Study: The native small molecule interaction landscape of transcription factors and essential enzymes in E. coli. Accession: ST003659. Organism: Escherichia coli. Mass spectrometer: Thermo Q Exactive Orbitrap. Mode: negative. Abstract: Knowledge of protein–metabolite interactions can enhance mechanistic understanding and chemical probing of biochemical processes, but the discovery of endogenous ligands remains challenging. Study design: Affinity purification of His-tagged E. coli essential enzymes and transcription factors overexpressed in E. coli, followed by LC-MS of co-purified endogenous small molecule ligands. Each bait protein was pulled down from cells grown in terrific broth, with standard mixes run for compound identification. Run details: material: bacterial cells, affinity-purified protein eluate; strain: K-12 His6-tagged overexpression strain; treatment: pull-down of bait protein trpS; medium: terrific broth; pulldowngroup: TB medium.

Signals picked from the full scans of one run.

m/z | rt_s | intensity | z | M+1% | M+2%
171.029 | 7 | 8.3e3 | - | - | -
129.036 | 9 | 9.4e3 | - | - | -
231.006 | 9 | 8.4e3 | - | - | -
412.823 | 11 | 9.6e3 | - | - | -
350.860 | 14 | 7.1e4 | - | - | -
270.888 | 14 | 4.8e4 | - | - | -
208.934 | 14 | 1.1e4 | - | - | -
267.233 | 14 | 8.6e3 | - | - | -
309.842 | 16 | 1.0e4 | - | - | -
312.914 | 16 | 1.0e4 | - | - | -
107.049 | 18 | 1.0e4 | - | - | -
237.149 | 19 | 1.2e4 | - | - | -
1281.970 | 19 | 9.4e3 | - | - | -
275.880 | 20 | 9.5e3 | - | - | -
180.841 | 22 | 1.7e4 | - | - | -
193.910 | 22 | 1.5e4 | - | - | -
245.190 | 22 | 9.1e3 | - | - | -
322.833 | 23 | 8.8e3 | - | - | -
186.157 | 24 | 1.2e4 | - | - | -
164.034 | 24 | 9.6e3 | - | - | -
120.044 | 24 | 9.3e3 | - | - | -
283.227 | 24 | 9.1e3 | - | - | -
168.019 | 24 | 8.5e3 | - | - | -
196.082 | 25 | 1.1e4 | - | - | -
166.983 | 25 | 9.3e3 | - | - | -
194.977 | 28 | 1.3e4 | - | - | -
297.959 | 28 | 1.2e4 | - | - | -
270.252 | 28 | 1.0e4 | - | - | -
157.013 | 28 | 9.6e3 | - | - | -
255.087 | 28 | 8.8e3 | - | - | -
214.152 | 29 | 1.1e4 | - | - | -
144.029 | 29 | 9.1e3 | - | - | -
368.870 | 31 | 1.4e4 | - | - | -
270.904 | 31 | 1.3e4 | - | - | -
197.909 | 31 | 1.2e4 | - | - | -
130.094 | 31 | 1.0e4 | - | - | -
216.853 | 32 | 6.5e4 | - | - | -
161.912 | 32 | 5.5e4 | - | - | -
146.992 | 32 | 1.6e4 | - | - | -
217.853 | 32 | 1.5e4 | - | - | -
194.832 | 32 | 1.4e4 | - | - | -
239.165 | 32 | 1.1e4 | - | - | -
141.029 | 34 | 1.1e4 | - | - | -
265.144 | 34 | 1.1e4 | - | - | -
119.049 | 34 | 1.0e4 | - | - | -
290.893 | 36 | 1.4e4 | - | - | -
180.066 | 36 | 1.1e4 | - | - | -
121.031 | 37 | 1.2e4 | - | - | -
247.082 | 37 | 8.7e3 | - | - | -
216.032 | 38 | 1.2e4 | - | - | -
120.044 | 38 | 9.1e3 | - | - | -
134.060 | 40 | 1.0e4 | - | - | -
282.948 | 41 | 1.3e4 | - | - | -
123.027 | 42 | 1.1e4 | - | - | -
121.069 | 42 | 1.0e4 | - | - | -
170.118 | 43 | 1.1e4 | - | - | -
405.286 | 43 | 1.1e4 | - | - | -
144.102 | 43 | 8.9e3 | - | - | -
286.002 | 45 | 2.6e4 | - | - | -
267.160 | 45 | 1.0e4 | - | - | -
134.023 | 46 | 1.0e4 | - | - | -
310.877 | 46 | 9.9e3 | - | - | -
284.867 | 47 | 1.9e4 | - | - | -
205.086 | 47 | 1.2e4 | - | - | -
362.891 | 47 | 1.1e4 | - | - | -
107.049 | 47 | 1.0e4 | - | - | -
168.102 | 47 | 9.8e3 | - | - | -
144.990 | 47 | 8.7e3 | - | - | -
311.222 | 49 | 1.2e4 | - | - | -
241.976 | 50 | 5.6e4 | - | - | -
285.270 | 50 | 1.0e4 | - | - | -
135.065 | 54 | 9.9e4 | - | - | -
341.108 | 54 | 6.2e4 | - | - | -
142.086 | 55 | 1.2e5 | - | - | -
263.077 | 55 | 1.1e5 | - | - | -
251.077 | 55 | 1.1e5 | - | - | -
161.008 | 55 | 1.1e5 | - | - | -
275.077 | 55 | 1.0e5 | - | - | -
139.974 | 55 | 9.9e4 | - | - | -
124.039 | 55 | 9.7e4 | - | - | -
209.066 | 55 | 9.3e4 | - | - | -
196.024 | 55 | 9.3e4 | - | - | -
173.008 | 55 | 8.4e4 | - | - | -
235.045 | 55 | 8.1e4 | - | - | -
322.088 | 55 | 7.8e4 | - | - | -
180.980 | 55 | 7.8e4 | - | - | -
247.045 | 55 | 7.7e4 | - | - | -
118.997 | 55 | 7.7e4 | - | - | -
245.030 | 55 | 7.4e4 | - | - | -
242.066 | 55 | 7.2e4 | - | - | -
385.171 | 55 | 6.9e4 | - | - | -
186.040 | 55 | 6.6e4 | - | - | -
146.044 | 55 | 4.7e4 | - | - | -
199.060 | 57 | 1.2e5 | - | - | -
249.061 | 57 | 1.2e5 | - | - | -
218.041 | 57 | 1.2e5 | - | - | -
244.118 | 57 | 1.1e5 | - | - | -
265.093 | 57 | 1.1e5 | - | - | -
257.066 | 57 | 1.1e5 | - | - | -
277.093 | 57 | 1.1e5 | - | - | -
397.171 | 57 | 1.0e5 | - | - | -
367.160 | 57 | 1.0e5 | - | - | -
261.061 | 57 | 1.0e5 | - | - | -
307.139 | 57 | 1.0e5 | - | - | -
213.025 | 57 | 9.8e4 | - | - | -
199.024 | 57 | 9.8e4 | - | - | -
243.051 | 57 | 9.7e4 | - | - | -
166.050 | 57 | 9.5e4 | - | - | -
227.055 | 57 | 9.4e4 | - | - | -
211.082 | 57 | 9.3e4 | - | - | -
295.103 | 57 | 9.3e4 | - | - | -
291.108 | 57 | 9.0e4 | - | - | -
149.951 | 57 | 8.6e4 | - | - | -
229.035 | 57 | 8.6e4 | - | - | -
285.119 | 57 | 8.2e4 | - | - | -
182.008 | 57 | 7.9e4 | - | - | -
383.156 | 57 | 7.7e4 | - | - | -
287.077 | 57 | 7.4e4 | - | - | -
387.187 | 57 | 7.4e4 | - | - | -
427.181 | 57 | 7.3e4 | - | - | -
339.129 | 57 | 7.2e4 | - | - | -
273.061 | 57 | 7.1e4 | - | - | -
130.024 | 57 | 6.5e4 | - | - | -
154.050 | 57 | 6.5e4 | - | - | -
138.055 | 57 | 5.8e4 | - | - | -
151.006 | 57 | 5.4e4 | - | - | -
273.098 | 59 | 1.2e5 | - | - | -
248.973 | 59 | 1.2e5 | - | - | -
261.098 | 59 | 1.2e5 | - | - | -
184.060 | 59 | 1.2e5 | - | - | -
182.081 | 59 | 1.2e5 | - | - | -
201.112 | 59 | 1.1e5 | - | - | -
228.087 | 59 | 1.1e5 | - | - | -
114.018 | 59 | 1.1e5 | - | - | -
155.034 | 59 | 1.1e5 | - | - | -
295.818 | 59 | 1.1e5 | - | - | -
226.800 | 59 | 1.1e5 | - | - | -
209.045 | 59 | 1.0e5 | - | - | -
305.124 | 59 | 1.0e5 | - | - | -
154.997 | 59 | 1.0e5 | - | - | -
415.182 | 59 | 1.0e5 | - | - | -
241.996 | 59 | 1.0e5 | - | - | -
139.002 | 59 | 9.9e4 | - | - | -
246.073 | 59 | 9.8e4 | - | - | -
181.013 | 59 | 9.8e4 | - | - | -
183.065 | 59 | 9.7e4 | - | - | -
226.986 | 59 | 9.5e4 | - | - | -
443.213 | 59 | 9.5e4 | - | - | -
241.071 | 59 | 9.3e4 | - | - | -
278.994 | 59 | 9.2e4 | - | - | -
255.087 | 59 | 9.0e4 | - | - | -
263.113 | 59 | 8.9e4 | - | - | -
412.193 | 59 | 8.9e4 | - | - | -
337.150 | 59 | 8.7e4 | - | - | -
338.156 | 59 | 8.7e4 | - | - | -
169.013 | 59 | 8.6e4 | - | - | -
140.070 | 59 | 8.6e4 | - | - | -
347.171 | 59 | 8.5e4 | - | - | -
138.859 | 59 | 8.4e4 | - | - | -
210.076 | 59 | 8.4e4 | - | - | -
317.124 | 59 | 8.0e4 | - | - | -
283.058 | 59 | 7.9e4 | - | - | -
153.018 | 59 | 7.8e4 | - | - | -
195.029 | 59 | 7.6e4 | - | - | -
188.092 | 59 | 7.5e4 | - | - | -
183.029 | 59 | 7.5e4 | - | - | -
140.034 | 59 | 7.4e4 | - | - | -
179.034 | 59 | 7.2e4 | - | - | -
303.108 | 59 | 7.2e4 | - | - | -
329.124 | 59 | 6.9e4 | - | - | -
182.045 | 59 | 6.8e4 | - | - | -
137.939 | 59 | 6.8e4 | - | - | -
154.013 | 59 | 6.6e4 | - | - | -
226.071 | 59 | 6.3e4 | - | - | -
211.060 | 59 | 6.3e4 | - | - | -
196.061 | 59 | 6.2e4 | - | - | -
180.065 | 59 | 6.0e4 | - | - | -
140.985 | 59 | 5.5e4 | - | - | -
253.082 | 60 | 1.3e5 | - | - | -
333.155 | 60 | 1.2e5 | - | - | -
154.086 | 60 | 1.2e5 | - | - | -
271.118 | 60 | 1.2e5 | - | - | -
257.103 | 60 | 1.1e5 | - | - | -
159.101 | 60 | 1.1e5 | - | - | -
225.795 | 60 | 1.1e5 | - | - | -
229.107 | 60 | 1.1e5 | - | - | -
215.128 | 60 | 1.0e5 | - | - | -
291.145 | 60 | 9.6e4 | - | - | -
195.065 | 60 | 9.2e4 | - | - | -
196.097 | 60 | 8.8e4 | - | - | -
211.097 | 60 | 8.2e4 | - | - | -
116.933 | 60 | 8.1e4 | - | - | -
194.045 | 60 | 8.1e4 | - | - | -
287.113 | 60 | 7.9e4 | - | - | -
303.145 | 60 | 6.8e4 | - | - | -
331.139 | 60 | 6.8e4 | - | - | -
239.092 | 60 | 6.3e4 | - | - | -
314.885 | 61 | 1.2e5 | - | - | -
145.086 | 61 | 1.1e5 | - | - | -
160.896 | 61 | 1.0e5 | - | - | -
